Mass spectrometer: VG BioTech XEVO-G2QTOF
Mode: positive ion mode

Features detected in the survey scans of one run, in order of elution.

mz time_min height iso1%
255.231 10.09 1.8e2 -
142.991 10.09 1.4e2 -
279.160 10.09 2.6e2 -
158.960 10.09 1.3e2 -
112.518 10.10 3.1e2 -
279.152 10.10 2.0e2 -
156.986 10.10 1.2e2 -
449.108 10.10 4.5e2 -
112.520 10.10 2.9e2 -
182.964 10.13 1.8e2 -
240.162 10.13 1.3e2 -
148.057 10.13 2.4e2 -
355.101 10.13 1.8e2 -
195.992 10.14 1.7e2 -
91.507 10.14 1.6e2 -
354.409 10.14 1.3e2 -
297.241 10.14 1.3e2 -
224.164 10.14 5.0e2 -
283.261 10.14 3.5e2 -
141.982 10.14 2.8e2 -
176.092 10.14 2.0e2 -
151.035 10.14 1.5e2 -
149.933 10.14 1.2e2 -
147.930 10.15 2.0e2 -
279.163 10.15 1.5e2 -
110.018 10.15 1.5e2 -
160.097 10.15 1.4e2 -
449.116 10.16 2.9e2 -
142.125 10.16 2.4e2 -
176.089 10.16 1.4e2 -
648.205 10.16 2.2e2 -
156.990 10.16 2.1e2 -
153.134 10.17 1.4e2 -
283.256 10.17 2.5e2 -
182.961 10.18 1.7e2 -
128.111 10.18 1.3e2 -
111.522 10.18 4.4e2 -
279.230 10.18 1.9e2 -
171.149 10.18 1.3e2 -
94.544 10.18 1.3e2 -
110.022 10.18 1.2e2 -
130.050 10.19 2.6e2 -
128.104 10.19 1.2e2 -
149.930 10.19 1.2e2 -
648.219 10.20 1.3e2 -
147.933 10.20 1.7e2 -
131.534 10.20 1.5e2 -
648.194 10.20 1.4e2 -
186.975 10.20 2.4e2 -
106.085 10.21 2.0e2 -
94.047 10.21 1.4e2 -
101.069 10.21 1.4e2 -
223.986 10.21 2.0e2 -
151.032 10.21 1.7e2 -
140.994 10.22 2.4e2 -
283.260 10.22 5.1e2 -
184.981 10.22 4.2e2 -
195.995 10.22 1.4e2 -
353.085 10.22 1.3e2 -
139.993 10.23 2.0e2 -
255.230 10.23 1.3e2 -
132.532 10.23 1.3e2 -
178.990 10.23 1.2e2 -
160.982 10.23 1.2e2 -
184.988 10.23 5.6e2 -
130.049 10.23 2.3e2 -
139.988 10.24 6.1e2 -
182.961 10.24 2.1e2 -
99.512 10.24 1.9e2 -
160.097 10.24 1.4e2 -
186.979 10.24 2.5e2 -
171.145 10.24 1.3e2 -
142.121 10.25 3.9e2 -
355.099 10.25 3.0e2 -
223.989 10.25 2.4e2 -
148.063 10.25 1.6e2 -
381.084 10.25 1.9e2 -
91.506 10.25 1.4e2 -
355.106 10.26 2.6e2 -
156.991 10.26 1.8e2 -
648.199 10.26 1.5e2 -
153.129 10.26 1.4e2 -
94.044 10.26 2.8e2 -
149.023 10.26 2.5e2 -
284.907 10.26 2.2e2 -
284.271 10.26 1.9e2 -
142.124 10.27 1.8e2 -
148.061 10.27 1.5e2 -
149.020 10.27 1.5e2 -
178.994 10.30 1.4e2 -
151.036 10.31 2.0e2 -
176.092 10.31 1.3e2 -
163.036 10.31 5.7e2 -
648.211 10.31 2.1e2 -
85.076 10.31 1.7e2 -
156.993 10.31 1.3e2 -
240.157 10.32 2.4e2 -
176.088 10.32 1.9e2 -
268.084 10.32 1.7e2 -
186.982 10.32 4.1e2 -
223.996 10.32 2.4e2 -
223.984 10.32 2.1e2 -
85.074 10.33 1.9e2 -
284.906 10.33 1.3e2 -
91.503 10.33 2.7e2 -
130.049 10.33 2.6e2 -
279.233 10.33 1.5e2 -
140.998 10.34 1.9e2 -
182.964 10.34 1.7e2 -
267.269 10.34 1.3e2 -
171.151 10.34 1.2e2 -
281.246 10.35 1.6e2 -
147.934 10.35 1.3e2 -
141.984 10.35 2.9e2 -
131.533 10.35 2.5e2 -
109.521 10.35 1.4e2 -
224.162 10.36 4.6e2 -
188.956 10.36 2.0e2 -
279.228 10.36 1.4e2 -
355.109 10.37 1.6e2 -
255.238 10.37 1.3e2 -
449.109 10.37 4.6e2 -
223.987 10.37 3.4e2 -
297.237 10.37 1.2e2 -
283.257 10.37 5.4e2 -
190.956 10.37 1.7e2 -
158.961 10.37 1.5e2 -
140.994 10.38 2.7e2 -
178.989 10.38 1.8e2 -
450.105 10.38 1.6e2 -
195.994 10.38 2.1e2 -
279.236 10.38 1.7e2 -
101.069 10.38 1.6e2 -
113.017 10.39 4.0e2 -
156.989 10.39 2.1e2 -
110.018 10.39 1.9e2 -
149.933 10.39 1.5e2 -
251.138 10.39 2.0e2 -
281.250 10.40 1.6e2 -
109.100 10.40 1.4e2 -
128.106 10.41 2.2e2 -
164.043 10.41 1.4e2 -
148.059 10.41 2.5e2 -
223.992 10.42 1.6e2 -
141.982 10.43 2.7e2 -
130.046 10.43 2.6e2 -
94.046 10.43 2.5e2 -
449.112 10.44 4.1e2 -
355.102 10.44 2.5e2 -
142.988 10.44 1.2e2 -
354.935 10.45 1.3e2 -
239.149 10.45 1.2e2 -
102.128 10.47 2.4e2 -
648.219 10.47 2.0e2 -
255.205 10.47 1.7e2 -
173.131 10.48 3.4e2 -
130.050 10.48 3.4e2 -
190.957 10.48 2.0e2 -
255.234 10.48 1.6e2 -
171.144 10.48 1.3e2 -
267.268 10.48 2.9e2 -
171.149 10.48 1.6e2 -
295.226 10.48 1.5e2 -
301.218 10.49 3.3e2 -
223.988 10.49 3.2e2 -
145.051 10.49 1.3e2 -
127.037 10.49 1.2e2 -
450.108 10.49 1.3e2 -
147.929 10.49 1.9e2 -
114.018 10.49 1.3e2 -
178.991 10.49 1.3e2 -
267.271 10.50 2.6e2 -
190.964 10.50 1.4e2 -
253.216 10.51 1.3e2 -
112.521 10.51 2.4e2 -
284.914 10.51 2.3e2 -
182.956 10.51 1.6e2 -
255.210 10.51 1.6e2 -
140.996 10.52 2.3e2 -
101.071 10.52 1.8e2 -
110.020 10.52 1.9e2 -
281.245 10.52 1.8e2 -
85.076 10.52 1.5e2 -
223.990 10.53 3.8e2 -
186.982 10.53 3.2e2 -
91.503 10.53 2.4e2 -
449.110 10.53 4.3e2 -
153.130 10.53 1.3e2 -
149.930 10.54 1.7e2 -
255.230 10.54 1.9e2 -
178.991 10.54 1.8e2 -
153.122 10.54 1.4e2 -
381.083 10.55 1.3e2 -
149.023 10.55 2.0e2 -
353.093 10.55 2.0e2 -
195.992 10.55 1.6e2 -
85.078 10.55 1.4e2 -
130.054 10.56 1.7e2 -
267.267 10.56 1.6e2 -
182.961 10.57 2.2e2 -
